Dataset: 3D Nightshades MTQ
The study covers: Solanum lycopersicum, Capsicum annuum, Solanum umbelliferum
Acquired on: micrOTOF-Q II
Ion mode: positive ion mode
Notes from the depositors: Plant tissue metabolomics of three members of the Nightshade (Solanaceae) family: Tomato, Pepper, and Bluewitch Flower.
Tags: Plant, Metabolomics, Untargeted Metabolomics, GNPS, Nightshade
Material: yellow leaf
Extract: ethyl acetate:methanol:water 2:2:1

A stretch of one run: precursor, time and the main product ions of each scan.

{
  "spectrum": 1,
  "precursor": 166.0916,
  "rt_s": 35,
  "mass": [91.053, 93.069, 103.053, 104.056, 120.080, 121.083],
  "RelativeIntensity": [53, 52, 489, 114, 1000, 63]
}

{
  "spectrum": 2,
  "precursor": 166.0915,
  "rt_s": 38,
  "mass": [93.069, 103.054, 104.056, 119.076, 120.080, 121.081],
  "RelativeIntensity": [128, 546, 65, 53, 1000, 55]
}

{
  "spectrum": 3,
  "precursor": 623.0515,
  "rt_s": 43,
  "mass": [204.972, 245.939, 247.935, 267.944, 269.939, 274.931, 287.949, 289.946, 290.927, 291.940, 331.953, 351.961, 393.971, 413.975, 415.974, 455.987, 457.987, 475.994, 477.990, 540.004, 541.009, 558.016],
  "RelativeIntensity": [86, 64, 70, 83, 98, 68, 107, 113, 88, 68, 157, 123, 262, 145, 131, 209, 74, 255, 415, 1000, 107, 348]
}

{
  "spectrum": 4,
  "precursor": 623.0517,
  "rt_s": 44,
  "mass": [245.941, 269.938, 274.934, 287.947, 289.944, 290.927, 311.948, 329.956, 331.956, 351.960, 391.979, 393.971, 395.968, 413.976, 415.974, 455.985, 457.989, 475.993, 477.988, 540.005, 541.010, 558.018],
  "RelativeIntensity": [78, 111, 72, 84, 153, 75, 94, 105, 193, 134, 65, 226, 65, 152, 199, 210, 81, 247, 388, 1000, 169, 363]
}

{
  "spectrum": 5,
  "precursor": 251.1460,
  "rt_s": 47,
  "mass": [89.037, 117.035, 135.043, 136.047, 145.029, 146.032, 163.039, 164.040],
  "RelativeIntensity": [134, 398, 729, 96, 475, 79, 1000, 124]
}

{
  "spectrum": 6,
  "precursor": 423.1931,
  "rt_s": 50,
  "mass": [146.039, 261.133, 262.049, 273.160, 421.158],
  "RelativeIntensity": [144, 1000, 183, 228, 344]
}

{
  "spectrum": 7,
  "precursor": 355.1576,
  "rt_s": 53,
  "mass": [110.059, 117.033, 126.053, 135.048, 136.075, 138.055, 145.029, 163.039, 164.071, 165.071, 238.055, 259.106, 260.090, 274.109, 276.085, 284.080, 291.095, 302.088, 332.178],
  "RelativeIntensity": [388, 48, 50, 69, 458, 77, 84, 244, 1000, 56, 61, 177, 74, 67, 51, 64, 46, 41, 43]
}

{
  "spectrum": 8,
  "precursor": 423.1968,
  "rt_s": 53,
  "mass": [261.134, 262.134, 263.119, 275.078, 306.124, 382.762, 421.160],
  "RelativeIntensity": [1000, 130, 130, 150, 161, 156, 456]
}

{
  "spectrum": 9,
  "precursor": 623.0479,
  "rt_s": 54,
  "mass": [125.992, 245.939, 267.944, 269.940, 274.933, 287.948, 289.947, 290.930, 292.922, 331.957, 349.956, 351.963, 393.973, 413.976, 415.974, 455.987, 457.981, 475.992, 477.990, 540.004, 541.004, 558.015],
  "RelativeIntensity": [66, 81, 72, 78, 108, 102, 120, 89, 66, 206, 65, 113, 265, 124, 122, 183, 79, 256, 304, 1000, 91, 309]
}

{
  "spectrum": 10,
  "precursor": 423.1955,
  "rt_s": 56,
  "mass": [188.076, 207.145, 261.131, 305.079, 381.031, 421.166],
  "RelativeIntensity": [109, 77, 1000, 101, 80, 287]
}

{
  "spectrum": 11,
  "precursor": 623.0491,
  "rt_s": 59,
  "mass": [246.930, 247.932, 269.945, 287.948, 289.944, 290.930, 291.939, 292.923, 331.955, 351.959, 352.941, 393.971, 413.974, 415.976, 455.988, 475.994, 477.990, 478.982, 540.003, 541.009, 558.014, 559.013],
  "RelativeIntensity": [67, 69, 72, 72, 139, 85, 67, 66, 262, 116, 68, 201, 146, 109, 189, 195, 323, 65, 1000, 113, 296, 81]
}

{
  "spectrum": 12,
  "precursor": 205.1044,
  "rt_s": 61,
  "mass": [115.052, 116.056, 117.061, 118.065, 132.078, 142.063, 143.071, 144.080, 146.061, 148.061, 159.095, 160.046, 170.057, 178.048, 179.044],
  "RelativeIntensity": [91, 155, 157, 1000, 265, 203, 363, 257, 595, 77, 115, 55, 146, 108, 82]
}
